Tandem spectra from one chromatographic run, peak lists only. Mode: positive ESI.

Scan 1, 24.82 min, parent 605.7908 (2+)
128.9537: 100
605.7920: 40
122.0073: 28
78.0718: 13
122.0324: 12
78.0946: 12
121.9881: 12
78.0873: 12
78.0818: 10
488.0287: 8
108.3951: 7
122.0226: 6
78.1017: 6
121.9983: 6
78.1068: 6
126.4313: 5
121.9771: 5
78.0772: 5
108.4054: 4
179.1893: 4
62.9826: 4
1175.1417: 4

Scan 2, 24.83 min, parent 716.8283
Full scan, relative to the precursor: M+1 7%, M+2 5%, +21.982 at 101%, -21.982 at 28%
486.8378: 100
128.9538: 93
122.0039: 67
78.0940: 50
78.0705: 45
121.9837: 42
122.0300: 39
78.0807: 36
530.8267: 26
122.0132: 25
78.0860: 24
108.0419: 21
488.0572: 20
446.8462: 19
121.9924: 16
126.0153: 16
108.0337: 16
487.9743: 15
78.0752: 15
121.9719: 15
78.1071: 14
499.8262: 13

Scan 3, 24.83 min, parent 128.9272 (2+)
62.9826: 100
122.0050: 18
61.9747: 16
78.0956: 11
121.9817: 10
78.0804: 9
122.0232: 9
78.0866: 7
122.0156: 5
122.0347: 4
78.0689: 4
121.9593: 4
78.0743: 4
107.9396: 3
107.9481: 3
78.0651: 3
93.7933: 3
78.1002: 3
78.0578: 3
94.2235: 2
121.9363: 2
78.1044: 2

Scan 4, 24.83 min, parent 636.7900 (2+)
128.9537: 100
592.8033: 83
552.8105: 28
122.0060: 9
78.0916: 8
122.0217: 7
121.9845: 7
78.0765: 7
78.0836: 6
78.0662: 6
488.0245: 6
78.0724: 6
62.9827: 6
121.9931: 5
121.9727: 5
605.7946: 5
122.0142: 4
121.9516: 3
446.8455: 3
121.9614: 3
349.2102: 3
78.1052: 3

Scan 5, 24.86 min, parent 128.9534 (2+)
128.9536: 100
62.9825: 28
122.0009: 5
78.0939: 5
122.0264: 5
121.9812: 5
78.0826: 4
78.0718: 4
61.9747: 4
78.0895: 2
78.0664: 2
122.0170: 2
109.0570: 2
78.0564: 1
93.7964: 1
78.1024: 1
78.0612: 1
73.0064: 1
121.9607: 1
121.9718: 1
78.0466: 1
123.2563: 1

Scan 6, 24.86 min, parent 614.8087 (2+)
128.9536: 100
552.8103: 81
122.0002: 17
122.0244: 16
121.9808: 14
78.0923: 14
78.0704: 14
78.0800: 10
488.0002: 9
108.4673: 7
351.4340: 6
78.0850: 5
78.1041: 5
62.9824: 5
122.0101: 4
78.0969: 4
122.0468: 4
78.0613: 4
94.0211: 3
351.3885: 3
121.9640: 3
209.5737: 3

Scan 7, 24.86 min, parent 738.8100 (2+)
552.8107: 100
128.9537: 62
121.9986: 16
122.0222: 14
121.9802: 14
78.0684: 14
78.0958: 10
78.0834: 8
78.0899: 8
488.0410: 7
78.1018: 7
78.0777: 6
78.0594: 6
122.0452: 6
78.0533: 5
122.0323: 5
78.1069: 5
1376.0504: 5
108.1010: 5
126.0831: 5
121.9516: 4
108.0937: 4

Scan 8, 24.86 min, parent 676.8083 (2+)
552.8109: 100
128.9536: 78
122.0028: 15
122.0242: 14
78.0715: 12
121.9874: 9
78.0971: 8
78.0857: 8
78.0913: 7
488.0536: 7
121.9760: 6
78.0585: 6
62.9826: 6
553.3106: 5
107.9242: 5
121.9598: 5
107.9324: 5
78.0665: 5
349.6963: 4
78.1073: 4
78.0804: 4
122.0349: 4

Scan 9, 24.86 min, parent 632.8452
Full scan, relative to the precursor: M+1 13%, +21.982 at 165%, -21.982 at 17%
446.8454: 100
128.9536: 58
122.0053: 58
78.0878: 48
121.9955: 34
78.0980: 33
122.0180: 33
122.0251: 32
78.0740: 24
78.0772: 23
78.0820: 20
122.0371: 19
121.9801: 18
488.0608: 18
121.9723: 18
78.0568: 17
78.0693: 13
121.9559: 13
121.9224: 12
349.0048: 12
349.0509: 12
78.0613: 12

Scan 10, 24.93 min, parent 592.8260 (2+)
128.9537: 100
552.8105: 12
486.8385: 11
446.8462: 10
62.9826: 5
499.8275: 4
122.0083: 4
209.9090: 3
121.9861: 3
78.0738: 3
78.0851: 3
78.0938: 2
122.0251: 2

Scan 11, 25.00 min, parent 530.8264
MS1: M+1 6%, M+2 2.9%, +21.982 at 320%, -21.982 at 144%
128.9536: 100
486.8376: 87
446.8465: 49
122.0264: 18
210.1834: 16
78.0943: 16
121.9844: 14
78.0791: 14
121.9966: 12
122.0153: 11
78.0885: 10
488.0316: 10
78.0726: 9
78.0674: 8
122.0073: 8
78.1034: 7
78.0987: 6
122.0441: 6
62.9825: 6
121.9737: 6
78.0604: 6
121.9608: 5

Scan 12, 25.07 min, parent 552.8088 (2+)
128.9537: 100
552.8107: 71
210.0676: 7
122.0028: 6
62.9826: 6
78.0864: 5
446.8479: 5
122.0149: 4
121.9794: 4
78.0955: 3
78.0803: 3
122.0324: 2
78.0738: 2

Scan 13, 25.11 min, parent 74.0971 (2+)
74.0972: 100
78.0828: 10
78.0719: 9
78.0919: 6
78.1060: 3
78.0768: 3
78.0657: 3
78.0534: 2
78.1010: 2
71.6706: 2
78.0295: 2
89.0489: 2
78.0603: 2
58.7196: 2
80.0717: 2
54.2596: 2
81.5243: 2
68.8897: 1
87.5909: 1

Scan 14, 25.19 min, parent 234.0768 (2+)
144.9931: 100
234.0772: 92
112.0738: 21
122.0051: 19
78.0815: 14
122.0248: 11
78.0921: 11
121.9788: 10
78.0682: 6
213.6709: 5
78.0734: 4
78.0602: 4
78.0877: 4
78.1032: 4
122.0165: 3
121.9950: 3
218.6842: 3
158.4863: 3
163.0038: 3
126.2814: 3
126.3056: 3
108.2920: 3

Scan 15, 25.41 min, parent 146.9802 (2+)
123.9645: 100
121.9801: 42
64.9281: 41
78.0933: 41
78.0820: 35
121.9982: 32
122.0214: 25
78.0724: 23
78.0670: 15
78.1049: 15
122.0089: 15
78.0888: 11
121.9533: 11
125.9814: 10
78.0581: 10
122.0449: 9
54.2305: 9
121.9898: 8
129.0667: 7
121.9622: 7
93.4267: 7
93.6140: 7

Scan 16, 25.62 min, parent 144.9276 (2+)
121.9664: 100
62.9299: 49
122.0072: 15
122.0260: 14
121.9811: 13
78.0815: 12
144.9270: 11
78.0913: 10
78.0687: 7
78.0969: 5
78.0567: 5
122.0155: 5
78.1013: 5
122.0450: 5
125.8882: 5
78.0743: 4
78.1063: 4
78.0616: 4
107.9302: 4
107.9211: 4
81.8751: 3
54.2303: 3

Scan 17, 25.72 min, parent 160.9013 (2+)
160.9016: 100
122.0015: 45
78.0923: 35
78.0722: 33
122.0238: 32
78.0808: 30
121.9848: 29
93.6179: 13
78.0585: 10
107.9924: 10
78.1014: 10
121.9578: 9
78.0862: 9
122.0473: 7
125.9730: 7
107.9836: 7
93.7936: 7
125.9597: 7
73.9696: 6
93.6015: 6
61.0299: 6
93.6093: 6

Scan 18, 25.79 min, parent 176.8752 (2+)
176.8755: 100
78.0932: 17
122.0272: 17
78.0733: 15
78.0847: 14
121.9987: 13
122.0098: 13
78.1072: 9
121.9868: 8
121.9768: 7
125.8566: 7
93.5192: 5
122.0535: 5
93.5257: 4
93.5333: 4
164.5259: 4
81.8526: 4
121.9551: 4
72.0261: 4
79.5447: 4
186.5267: 4
107.9002: 4

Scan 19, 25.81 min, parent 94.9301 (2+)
94.9301: 100
68.0504: 97
78.0839: 55
78.0728: 53
78.0964: 47
54.0347: 46
78.1036: 23
78.0626: 21
78.0916: 19
78.1089: 19
93.4174: 17
114.0063: 12
107.7743: 12
54.2178: 11
107.7671: 11
87.3016: 10
100.2104: 10
54.2312: 9

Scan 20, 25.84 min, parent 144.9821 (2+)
121.9667: 100
62.9298: 58
122.0078: 23
78.0959: 19
78.0835: 19
122.0322: 15
121.9780: 14
78.0740: 11
78.0595: 9
121.9980: 7
122.0214: 7
78.1073: 7
122.0442: 7
144.9821: 7
125.9895: 7
78.0687: 7
121.9899: 6
78.0902: 5
78.0879: 5
93.6260: 5
139.5224: 4
108.0163: 4

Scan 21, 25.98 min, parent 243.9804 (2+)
122.0088: 100
243.9813: 87
78.0840: 82
122.0285: 80
78.0710: 78
78.0951: 78
121.9835: 76
121.9932: 45
213.4260: 40
78.0764: 29
108.0456: 25
126.0059: 22
78.0589: 22
78.0498: 21
78.0993: 21
93.7953: 21
78.1047: 21
121.9589: 20
126.0164: 19
121.9978: 18
78.0637: 18
129.8450: 17

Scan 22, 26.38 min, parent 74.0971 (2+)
74.0972: 100
78.0988: 13
78.0794: 12
78.0890: 12
78.0662: 10
78.0719: 6
78.0594: 5
78.1048: 4
78.0543: 4
78.0462: 4
81.9300: 3

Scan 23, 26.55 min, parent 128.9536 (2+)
128.9536: 100
122.0006: 48
62.9827: 37
122.0257: 35
78.0704: 31
78.0917: 31
78.0872: 28
78.0796: 26
121.9835: 23
121.9730: 18
107.9778: 18
78.0990: 15
121.9553: 14
78.0556: 14
78.0654: 14
122.0160: 13
121.9924: 10
78.1034: 10
72.2806: 9
121.9646: 8
78.0460: 8
125.9392: 8

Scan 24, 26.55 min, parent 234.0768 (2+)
144.9931: 100
234.0769: 81
122.0026: 39
112.0739: 22
121.9839: 20
78.0835: 20
78.0906: 19
122.0285: 17
78.0677: 14
122.0175: 10
107.6463: 9
78.1034: 9
121.9730: 9
78.0729: 9
78.0581: 8
214.2113: 8
78.0779: 8
214.2319: 6
107.6362: 5
125.5618: 5
221.4111: 5
217.3795: 5

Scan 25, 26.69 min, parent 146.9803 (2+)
123.9645: 100
122.0004: 45
78.0719: 44
122.0266: 43
64.9281: 42
78.0830: 38
121.9785: 30
122.0111: 25
78.0914: 25
78.0970: 21
78.1049: 21
78.0611: 14
107.9524: 12
107.9614: 11
125.9233: 11
122.0532: 10
78.0872: 10
107.9439: 9
93.7928: 9
54.2297: 8
78.0306: 8
95.8006: 8

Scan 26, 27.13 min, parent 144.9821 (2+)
121.9664: 100
62.9299: 54
122.0022: 28
78.0701: 21
122.0256: 20
78.0802: 19
78.0922: 18
121.9803: 17
78.0881: 11
122.0158: 10
78.1048: 7
125.7900: 6
125.8013: 5
122.0483: 5
78.0662: 5
78.1003: 5
78.0609: 5
78.0412: 5
122.0398: 5
78.0509: 4
78.0562: 4
107.8515: 4

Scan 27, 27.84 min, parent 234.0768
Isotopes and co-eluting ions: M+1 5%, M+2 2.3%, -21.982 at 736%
144.9930: 100
234.0769: 87
112.0737: 21
78.0861: 12
122.0026: 12
122.0286: 11
121.9841: 10
78.0766: 8
122.0143: 7
78.0930: 6
78.0666: 5
215.2363: 5
163.0032: 5
78.0705: 5
78.1060: 4
178.7914: 4
78.0986: 4
121.9946: 4
126.1558: 3
78.0603: 3
178.8092: 3
122.0523: 3

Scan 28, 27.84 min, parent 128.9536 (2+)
128.9537: 100
62.9825: 28
78.0934: 22
121.9981: 21
121.9810: 20
122.0227: 20
78.0709: 20
78.0801: 15
122.0091: 12
122.0322: 8
107.8374: 8
78.0854: 8
78.0976: 8
78.1047: 7
107.8290: 6
125.7811: 6
121.9624: 6
122.0465: 6
78.0649: 6
78.0616: 5
78.0458: 5
54.2167: 5

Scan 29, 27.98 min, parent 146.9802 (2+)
123.9644: 100
122.0071: 59
64.9281: 56
121.9766: 41
78.0688: 41
78.0843: 40
121.9954: 35
78.0784: 29
78.0914: 27
125.9803: 22
122.0206: 20
78.0966: 19
78.0991: 16
78.0875: 16
93.7927: 14
78.1040: 14
121.9577: 14
122.0309: 14
108.0080: 13
78.0590: 12
54.2314: 12
162.7365: 10

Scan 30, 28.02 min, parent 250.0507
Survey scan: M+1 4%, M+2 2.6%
250.0511: 100
160.9671: 78
122.0025: 64
78.0945: 51
78.0831: 50
122.0267: 44
121.9859: 36
78.0691: 27
78.0746: 24
78.0898: 18
122.0136: 18
126.0014: 17
78.0604: 17
122.0157: 16
78.1053: 16
108.0339: 15
78.0652: 15
122.0353: 14
108.0224: 14
125.9813: 14
122.0471: 13
121.9589: 12

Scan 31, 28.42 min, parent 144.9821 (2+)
121.9663: 100
62.9298: 40
122.0003: 35
121.9779: 22
78.0928: 21
122.0192: 17
78.0777: 15
78.0716: 13
78.0661: 12
78.0832: 10
78.0876: 8
125.9462: 7
78.1017: 7
78.0595: 6
107.9600: 5
122.0481: 5
81.9088: 5
93.7949: 5
58.6840: 5
107.9772: 5
103.9570: 5
83.8956: 4

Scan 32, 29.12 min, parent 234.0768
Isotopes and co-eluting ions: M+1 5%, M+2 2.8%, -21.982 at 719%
144.9932: 100
234.0771: 85
112.0737: 21
78.0920: 11
121.9787: 11
78.0807: 10
121.9954: 8
122.0067: 7
78.0713: 7
122.0184: 7
163.0037: 5
78.1031: 4
215.2388: 4
122.0289: 4
78.0570: 3
179.0343: 2
78.0472: 2

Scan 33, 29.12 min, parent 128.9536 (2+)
128.9536: 100
78.0914: 30
62.9827: 28
121.9776: 28
78.0800: 25
122.0044: 25
122.0263: 19
78.0656: 15
78.0711: 12
121.9931: 12
107.9755: 11
122.0157: 10
78.1019: 10
107.9672: 9
122.0471: 8
78.0572: 8
125.9426: 7
93.7892: 7
121.9502: 6
72.2742: 6
72.2800: 6
78.0846: 5

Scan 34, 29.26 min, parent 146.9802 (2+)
123.9645: 100
122.0244: 63
121.9831: 60
122.0068: 59
78.0799: 53
64.9283: 51
78.0675: 45
78.0951: 43
78.1042: 34
78.0731: 26
121.9959: 26
122.0434: 25
78.0897: 24
126.1375: 19
78.0849: 19
121.9594: 18
78.0562: 17
78.0479: 16
126.1263: 15
78.0605: 14
126.1485: 13
57.5885: 12

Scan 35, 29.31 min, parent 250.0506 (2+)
250.0512: 100
160.9670: 82
122.0003: 70
122.0223: 52
78.0681: 41
121.9827: 37
78.0827: 32
78.0770: 31
78.0889: 29
121.9722: 22
78.1012: 20
121.9548: 19
126.1753: 17
122.0451: 17
78.0590: 17
78.0944: 16
93.7924: 15
122.0138: 14
213.2933: 13
78.1054: 12
78.0444: 11
178.8128: 11

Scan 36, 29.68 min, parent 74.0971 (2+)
74.0972: 100
78.0814: 20
78.0876: 11
78.0691: 11
78.0919: 9
78.0970: 8
78.1065: 8
78.0743: 7
93.4543: 4
78.0614: 4
52.9937: 4
81.7843: 3
64.1573: 3
93.8020: 3
55.8840: 3
57.4092: 3
54.8861: 3
56.2342: 3

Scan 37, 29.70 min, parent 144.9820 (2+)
121.9665: 100
62.9299: 57
121.9799: 25
78.0913: 24
121.9976: 24
78.0701: 24
122.0089: 21
78.0795: 20
122.0200: 19
78.0851: 12
122.0308: 10
108.0103: 9
125.9876: 9
78.0476: 8
125.9652: 8
108.0213: 7
78.0574: 6
93.6355: 6
93.7960: 6
121.9158: 6
78.0525: 6
144.9829: 6

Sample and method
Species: Mus musculus
MS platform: Thermo Q Exactive HF hybrid Orbitrap
Treatment: DON (6-diazo-5-oxo-L-norleucine)
Material: cultured cells
Sample: chromatography: HILIC; SeQuant ZIC- pHILIC (150 x 2.1mm, 5um)
Project: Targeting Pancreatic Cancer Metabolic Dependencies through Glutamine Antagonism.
